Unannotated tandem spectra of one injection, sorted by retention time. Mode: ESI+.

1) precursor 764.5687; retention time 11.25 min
88.1144 2
102.1282 20
184.0684 2
369.3527 3
579.5070 4
579.5303 27
623.4962 3
729.3518 2
729.4090 6
764.5704 100

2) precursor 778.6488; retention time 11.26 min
221.0501 11
237.0414 15
473.3301 14
479.3131 5
489.3234 5
491.3304 7
491.3488 12
725.6176 8
743.6206 100
761.6288 29

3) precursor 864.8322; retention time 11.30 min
563.5344 32
565.5495 73
577.5129 36
591.5240 10
591.5674 100
591.6190 9
605.5480 8
619.6029 9
847.7970 16
864.8265 65

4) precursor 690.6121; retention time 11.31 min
161.1304 5
203.1776 6
273.2622 5
369.3491 100
371.3578 6
547.0308 7
673.5018 13
690.6187 54

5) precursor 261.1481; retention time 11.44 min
98.9758 100
99.9769 29
140.0025 19
141.0039 6
158.9943 22
159.0286 16
159.9983 13
177.0069 17
201.0699 7
220.0275 11

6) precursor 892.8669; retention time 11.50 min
577.5176 19
591.5664 32
593.5848 85
619.6014 100
621.6011 16
647.6345 10
827.6525 16
845.6714 9
875.8326 9
892.8633 90

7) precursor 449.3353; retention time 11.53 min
59.0640 100
88.1118 6
150.0225 5
161.0139 5
181.0208 11
389.0462 16

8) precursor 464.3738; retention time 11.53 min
74.0973 100
223.0645 46
341.0152 36
343.0205 72
429.0867 50
430.0915 40
431.0828 30
446.3684 31
447.1158 85
447.3664 41

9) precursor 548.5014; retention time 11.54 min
107.0491 24
149.0606 56
167.0652 36
419.3515 100
451.3549 45
468.3954 31
475.4111 87
489.2547 23
531.4113 78
548.4998 54

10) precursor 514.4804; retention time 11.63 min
88.1136 100
102.1294 12
289.9668 16
413.2017 12
413.2834 20
454.1011 12
497.2308 21
497.2403 30
497.3914 39
514.4780 40

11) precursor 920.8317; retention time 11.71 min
367.3351 4
369.3506 10
461.4340 3
623.5750 100
647.5756 18
647.6288 8
860.6100 5
920.8415 58

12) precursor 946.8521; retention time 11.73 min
369.3506 17
577.5110 5
623.5770 6
647.5709 21
647.6290 18
649.5904 60
673.6432 28
929.8289 6
929.8778 5
946.8631 100

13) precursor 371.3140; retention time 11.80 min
59.0628 15
88.1136 9
129.0554 20
166.9501 22
268.9792 100
310.9381 9
311.0074 9
354.2126 23
355.0700 13
371.3121 10

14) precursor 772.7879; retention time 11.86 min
97.1017 3
111.1170 3
184.0736 8
279.2330 5
475.5248 47
492.5491 8
571.6196 6
643.6520 3
755.7639 100
772.7908 100

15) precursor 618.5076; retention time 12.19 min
88.1139 24
175.0316 8
228.2749 20
413.2578 24
527.3317 10
558.2014 7
558.2491 32
558.3348 7
577.3390 18
618.5069 100

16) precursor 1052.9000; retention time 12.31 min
579.4394 29
635.5020 29
814.7145 100
979.8096 4
1035.8707 19
1052.8976 71

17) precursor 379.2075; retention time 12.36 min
149.0224 25
196.9438 7
214.9545 100
232.9635 19
256.9607 21
257.0024 18
258.9647 33
275.0070 14
300.8868 21
319.0078 44

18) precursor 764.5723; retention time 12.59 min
102.1286 12
415.0026 1
579.5345 25
704.3380 1
764.5668 100

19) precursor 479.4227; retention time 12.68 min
88.1132 100
89.1167 22

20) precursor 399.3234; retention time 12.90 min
173.0973 5
175.1122 5
199.0736 4
256.9636 21
299.1594 4
338.9675 61
339.1531 11
356.9791 10
381.3147 16
399.3250 100

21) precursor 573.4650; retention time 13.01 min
59.0640 28
182.1884 14
413.2592 15
415.2621 13
453.1826 8
513.0027 7
513.1690 7
513.2042 8
513.2281 13
573.4625 100

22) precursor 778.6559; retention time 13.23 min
221.0484 11
237.0426 10
473.3288 14
479.3003 5
491.3400 19
507.3326 4
725.6105 6
743.6190 100
761.6318 27
778.6578 76

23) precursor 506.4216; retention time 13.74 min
88.1131 33
102.1290 7
116.1440 100
506.4148 14

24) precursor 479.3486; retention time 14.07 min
88.1132 100
89.1164 22

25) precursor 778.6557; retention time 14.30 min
221.0475 13
237.0425 9
473.3332 14
491.3371 22
507.3374 4
725.6102 6
731.5838 6
743.6195 100
761.6281 25
778.6578 96

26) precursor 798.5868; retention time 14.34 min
149.0232 22
167.0344 8
261.1464 3
279.1583 11
391.2837 100
798.5950 15

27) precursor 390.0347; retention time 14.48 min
88.1229 23
107.9687 47
227.1778 27
264.0249 25
294.9032 23
329.8703 50
329.9007 28
346.0214 71
355.0673 100
357.0757 26

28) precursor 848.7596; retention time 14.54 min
549.4865 22
551.5019 15
575.5018 43
577.5212 18
603.5298 4
723.3370 3
761.5809 6
813.4628 5
831.7303 2
848.7657 100

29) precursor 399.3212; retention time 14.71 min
180.9797 4
199.0714 5
256.9630 21
274.9734 5
299.1596 8
338.9673 49
339.1546 10
356.9810 8
381.3147 23
399.3241 100

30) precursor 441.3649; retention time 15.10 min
59.0617 21
88.1146 59
128.9537 25
260.9564 65
276.9437 30
276.9684 22
321.2122 84
364.1910 17
380.9562 100
383.3078 17

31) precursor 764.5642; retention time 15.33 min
102.1281 14
579.5333 27
764.5690 100

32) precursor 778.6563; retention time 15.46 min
221.0480 10
237.0431 10
473.3306 13
479.3034 6
491.3393 19
725.6106 5
731.5869 5
743.6202 100
761.6299 29
778.6585 73

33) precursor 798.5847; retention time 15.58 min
149.0233 23
167.0344 7
261.1505 4
279.1595 9
391.2831 100
798.5944 11

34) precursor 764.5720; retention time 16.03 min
102.1285 13
413.2687 1
579.5338 24
764.5717 100

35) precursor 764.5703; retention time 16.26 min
102.1289 13
413.2738 1
579.5331 26
704.2725 1
729.6017 1
764.5685 100

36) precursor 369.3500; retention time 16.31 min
147.1152 4
161.1313 4
164.9539 26
182.9638 11
192.9602 8
266.9788 100
311.1276 5
334.2854 3
369.3512 76

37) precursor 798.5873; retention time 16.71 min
113.1325 3
149.0231 23
167.0340 9
261.1465 4
279.1596 10
391.2835 100
798.5846 12

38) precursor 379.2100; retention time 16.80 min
149.0239 28
214.9541 100
232.9646 32
256.9615 24
257.0017 8
258.9282 10
258.9652 28
275.0142 8
276.9820 20
300.8854 13

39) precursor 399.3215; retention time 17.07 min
173.0956 5
180.9808 3
256.9644 19
274.9772 6
299.1647 7
338.9681 50
339.1532 5
356.9757 9
381.3159 21
399.3235 100

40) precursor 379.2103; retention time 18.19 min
149.0227 9
172.9442 14
196.9434 8
214.9537 100
232.9651 22
256.9641 25
258.9424 9
258.9624 17
274.9743 9
276.9660 14

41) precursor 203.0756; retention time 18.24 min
82.9996 70
101.0093 100
111.0047 9
119.0197 30
120.0205 6
143.0181 24
143.0375 7
143.0556 41
161.0309 8
161.0638 35

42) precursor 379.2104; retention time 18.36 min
149.0237 11
172.9417 13
214.9536 100
232.9661 20
256.9603 13
258.9490 9
258.9677 13
275.0115 17
276.9718 9
319.0006 13

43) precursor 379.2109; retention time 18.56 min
149.0234 9
172.9434 15
214.9537 100
232.9653 18
256.9648 28
257.0029 10
258.9557 26
274.9760 9
275.0098 14
276.9598 9

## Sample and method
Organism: Homo sapiens
Study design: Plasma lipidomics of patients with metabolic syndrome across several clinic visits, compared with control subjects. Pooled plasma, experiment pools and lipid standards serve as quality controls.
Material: plasma
Clinical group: metabolic syndrome
Time: visit 1
Project: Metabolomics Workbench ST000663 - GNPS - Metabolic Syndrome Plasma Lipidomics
